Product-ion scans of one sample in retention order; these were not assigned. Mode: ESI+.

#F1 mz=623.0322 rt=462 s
above 25% of base peak: [623.0321	540.0039	477.9849]
below 25%: [558.0141	475.9880	393.9632	455.9817	415.9651	541.0077	331.9436]

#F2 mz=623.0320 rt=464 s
above 25% of base peak: [623.0320	540.0045	477.9848]
below 25%: [558.0137	475.9898	455.9837	393.9641	415.9667	413.9713	541.0065]

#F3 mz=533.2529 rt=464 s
above 25% of base peak: [515.2423	533.2534	516.2443]
below 25%: [500.2190	505.2567	501.2276	490.2354	518.2235	487.2480	517.2541]

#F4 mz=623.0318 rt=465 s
above 25% of base peak: [540.0038	623.0309	477.9850	558.0143]
below 25%: [475.9890	393.9645	455.9825	415.9643	413.9704	541.0052]

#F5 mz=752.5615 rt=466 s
above 25% of base peak: [361.2644	362.2675]
below 25%: [392.2814	184.0514	307.2868	611.5394	203.1591	294.3033	133.0747	135.0900]

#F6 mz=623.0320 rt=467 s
above 25% of base peak: [623.0317	540.0038	477.9840	558.0145]
below 25%: [475.9897	393.9633	455.9817	413.9697	331.9437	415.9647]

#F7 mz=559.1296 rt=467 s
above 25% of base peak: [559.1288]
below 25%: [299.0519	556.3602	357.0591	123.0531	128.9261	356.0589	228.0665	355.0603	301.0465]

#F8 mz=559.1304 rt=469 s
above 25% of base peak: [559.1299]
below 25%: [556.3528	557.3569	224.0513	143.0593	141.0637	299.0499	109.0721	285.0832	88.0413]

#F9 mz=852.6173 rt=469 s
above 25% of base peak: [667.6042	668.6097	184.0526]
below 25%: [669.6086	428.3104	113.1025	99.0864	849.5980	127.1211	665.5910]

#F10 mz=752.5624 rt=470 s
above 25% of base peak: [361.2651	392.2855]
below 25%: [362.2688	184.0526	203.1589	133.0755	307.2895	393.2850	185.0539	611.5379]

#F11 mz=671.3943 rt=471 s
above 25% of base peak: [671.3926	339.1828	355.1786]
below 25%: [340.1842	668.4269	356.1847	548.5367	546.5247	669.4141	341.1978]

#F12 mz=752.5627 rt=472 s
above 25% of base peak: [361.2650	392.2825]
below 25%: [362.2688	184.0506	611.5403	307.2870	294.3024	203.1592	133.0718	119.0569]

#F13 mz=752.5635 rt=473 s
above 25% of base peak: [361.2651	362.2679	392.2855]
below 25%: [184.0525	307.2888	294.3044	203.1598	611.5413	104.0765	424.3181]

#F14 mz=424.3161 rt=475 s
above 25% of base peak: [424.3168]
below 25%: [191.0852	173.0721	360.3153	137.0547	184.0509	175.0859	187.0892	361.3218	225.0221]

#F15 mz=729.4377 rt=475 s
above 25% of base peak: [729.4354	399.2074	184.0518]
below 25%: [353.1982	400.2103	321.3032	325.2627	401.2094	339.1836	354.2069]

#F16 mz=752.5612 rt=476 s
above 25% of base peak: [361.2661	392.2857	184.0518]
below 25%: [362.2671	307.2893	294.3001	203.1603	611.5426	393.2913	321.3027]

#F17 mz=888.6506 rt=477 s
above 25% of base peak: [888.6512	104.0762	520.5085	482.3562	184.0529]
below 25%: [502.4917	368.0406	510.3914	518.4913	702.6177]

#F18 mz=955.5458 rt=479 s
above 25% of base peak: [955.5447]
below 25%: [679.3283	680.3339	793.4869	653.3143	390.0231	104.0765	541.3737	681.3363	518.4885]

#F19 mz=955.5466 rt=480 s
above 25% of base peak: [955.5466]
below 25%: [653.3164	705.3497	654.3256	518.4938	793.4928	706.3491	390.0272	307.2200	283.0089]

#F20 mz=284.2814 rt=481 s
above 25% of base peak: [284.2804]
below 25%: [175.0896	93.0395	171.0924	147.0908	211.1286	102.0606	133.0748	131.0590	121.0725]

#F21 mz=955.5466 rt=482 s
above 25% of base peak: [955.5454]
below 25%: [653.3185	654.3206	705.3522	541.3695	793.4916	706.3491	542.3781	184.0531	679.3355]

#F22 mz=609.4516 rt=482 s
above 25% of base peak: [541.3719	542.3735	307.2137	609.4502]
below 25%: [267.1987	135.0928	285.2083	308.2198	95.0534	173.1100]

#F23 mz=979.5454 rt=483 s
above 25% of base peak: [979.5460]
below 25%: [677.3139	705.3534	678.3240	977.6039	541.3636	184.0470	817.4948	405.1286	403.2577]

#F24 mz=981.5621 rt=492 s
above 25% of base peak: [981.5624]
below 25%: [679.3309	680.3324	705.3560	819.5091	706.3518	979.5655	977.6025	681.3332	653.4135]

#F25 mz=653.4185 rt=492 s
above 25% of base peak: [367.1789	653.4175]
below 25%: [368.1827	369.1845	339.1873]

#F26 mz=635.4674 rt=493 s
above 25% of base peak: [333.2311	635.4673	279.1813	355.1823	173.1106	267.1962	633.3803]
below 25%: [121.0727	145.0747	119.0574]

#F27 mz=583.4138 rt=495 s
above 25% of base peak: [157.0763	171.0946	209.1142	145.0755	119.0574	173.1097	199.1286	183.0946	133.0747	169.0782]

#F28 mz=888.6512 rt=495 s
above 25% of base peak: [888.6510	104.0765	520.5038	184.0518	510.3900]
below 25%: [482.3592	701.6068	502.4964	521.5071	483.3609]

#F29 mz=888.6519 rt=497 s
above 25% of base peak: [888.6477	104.0763	184.0531	520.5084	701.6084	482.3558	510.3870]
below 25%: [502.4918	870.6312	521.5079]

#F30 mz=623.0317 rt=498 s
above 25% of base peak: [623.0309	540.0043	477.9858	558.0136]
below 25%: [475.9901	393.9645	455.9821	413.9699	415.9660	541.0072]

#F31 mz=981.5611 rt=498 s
above 25% of base peak: [981.5637]
below 25%: [653.3104	731.3724	184.0504	796.6272	979.5483	363.1980	918.5633	251.0109	373.1905]

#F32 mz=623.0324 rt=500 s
above 25% of base peak: [623.0316	540.0035	477.9857	558.0145]
below 25%: [393.9629	475.9892	455.9837	413.9700	415.9644	331.9445]

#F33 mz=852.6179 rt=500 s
above 25% of base peak: [667.6028	668.6062	184.0518]
below 25%: [669.6127	428.3099	85.0675	665.5870	127.1202	99.0862	71.0495]

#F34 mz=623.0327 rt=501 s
above 25% of base peak: [623.0318	540.0040	477.9858	558.0143]
below 25%: [393.9635	475.9892	455.9815	331.9416	413.9701	415.9666]

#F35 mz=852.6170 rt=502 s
above 25% of base peak: [667.6025	668.6079	184.0521]
below 25%: [428.3095	669.6118	85.0676	665.5888	71.0496	429.3156	850.6766]

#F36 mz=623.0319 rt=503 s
above 25% of base peak: [623.0318	540.0039	477.9851	558.0148]
below 25%: [393.9620	475.9902	455.9834	413.9691	415.9664	541.0059]

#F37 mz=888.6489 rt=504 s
above 25% of base peak: [888.6491	104.0762	184.0516	510.3863	701.6090	482.3548]
below 25%: [520.5040	702.6163	483.3546	544.3167]

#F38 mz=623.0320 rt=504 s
above 25% of base peak: [623.0324	540.0039	477.9836	558.0143]
below 25%: [475.9890	393.9632	455.9820	415.9659	413.9698	331.9454]

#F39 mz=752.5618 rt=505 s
above 25% of base peak: [361.2645	184.0517	362.2672]
below 25%: [392.2855	613.5529	307.2874	611.5476	129.0283	104.0777	269.2137]

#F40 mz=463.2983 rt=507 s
above 25% of base peak: [463.2955]
below 25%: [351.1722	299.0550	184.8688	141.0271	93.0376	294.3110	377.2928	235.1158	359.1958]

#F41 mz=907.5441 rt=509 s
above 25% of base peak: [907.5443]
below 25%: [659.3645	651.2980	745.4877	104.0758	660.3569	851.5720	390.0272	538.5147	652.3019]

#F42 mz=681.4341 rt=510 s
above 25% of base peak: [681.4331]
below 25%: [369.1942	370.1990	399.2073	429.2181	367.2724	84.9957	213.1094	367.3104	135.0908]

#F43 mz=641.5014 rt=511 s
above 25% of base peak: [516.4756	498.4638	260.2224	517.4766	500.4737	499.4677]
below 25%: [518.4893	334.2998	520.5059	95.0533]

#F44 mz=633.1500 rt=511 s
above 25% of base peak: [633.1506]
below 25%: [487.4646	357.0632	505.4771	486.4635	504.4708	299.0471	284.9946	262.2388	356.0584]

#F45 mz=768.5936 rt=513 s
above 25% of base peak: [184.0520]
below 25%: [768.5925	185.0550	491.2576	517.2766	321.3030]

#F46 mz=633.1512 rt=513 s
above 25% of base peak: [633.1520]
below 25%: [487.4648	505.4727	262.2381	486.4612	263.2403	506.4841	631.4269	151.0850	357.0604]

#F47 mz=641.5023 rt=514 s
above 25% of base peak: [516.4752	498.4641	517.4796	260.2216	518.4890	499.4662	500.4787]
below 25%: [262.2396	334.2991	502.4940]

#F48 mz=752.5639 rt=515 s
above 25% of base peak: [361.2658	613.5516	392.2847	614.5573	184.0514]
below 25%: [307.2870	362.2702	203.1614	321.3023	611.5394]

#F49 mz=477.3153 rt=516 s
above 25% of base peak: [477.3150	365.1864]
below 25%: [153.0296	165.0680	366.1866	253.0560	251.0307	154.0335	205.1062	475.2340]

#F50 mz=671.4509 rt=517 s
above 25% of base peak: [671.4509]
below 25%: [355.1796	611.4274	415.2023	356.1818	612.4303	373.1913	416.2088	546.5247	289.1635]

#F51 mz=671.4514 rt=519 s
above 25% of base peak: [671.4504	355.1787]
below 25%: [611.4299	415.2002	612.4307	356.1801	373.1926	530.5284	262.2365	548.5370]

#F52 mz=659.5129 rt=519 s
above 25% of base peak: [534.4863	516.4752	262.2380	535.4891	517.4803]
below 25%: [296.2472	263.2420	350.2965	536.4922	278.2334]

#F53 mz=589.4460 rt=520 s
above 25% of base peak: [587.5469	315.1828	297.1732	213.1090	231.1208	197.0762	195.0971]
below 25%: [333.1934	316.1884	169.0793]

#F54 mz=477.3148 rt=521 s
above 25% of base peak: [477.3141	153.0302	171.0423	365.1844]
below 25%: [125.0320	417.2916	305.1612	135.0160	366.1847	418.2935]

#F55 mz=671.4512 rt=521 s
above 25% of base peak: [671.4501]
below 25%: [355.1788	611.4300	612.4321	415.2043	356.1816	373.1898	416.2039	548.5403	528.5066]

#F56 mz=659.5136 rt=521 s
above 25% of base peak: [534.4853	516.4750	262.2378	535.4890	517.4781]
below 25%: [296.2463	263.2413	486.4625	536.4929	245.2098]

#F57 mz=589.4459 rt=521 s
above 25% of base peak: [315.1842	213.1082	297.1733	231.1197	587.5460	169.0783	316.1877	279.1603	333.1949	195.0971]

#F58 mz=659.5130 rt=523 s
above 25% of base peak: [534.4861	516.4746	262.2382	535.4888	517.4790	657.4343]
below 25%: [296.2457	263.2417	486.4648	536.4918]

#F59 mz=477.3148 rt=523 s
above 25% of base peak: [477.3149	153.0300	171.0422]
below 25%: [365.1821	474.3592	417.2845	305.1583	125.0308	366.1864	165.0696]

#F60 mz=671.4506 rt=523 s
above 25% of base peak: [671.4510	338.3310	415.2039]
below 25%: [303.2922	321.3078	548.5385	355.1781	611.4254	416.2046	530.5283]

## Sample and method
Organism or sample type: Lobophytum sp.
Mass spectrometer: maXis
This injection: material: soft coral extract
Title: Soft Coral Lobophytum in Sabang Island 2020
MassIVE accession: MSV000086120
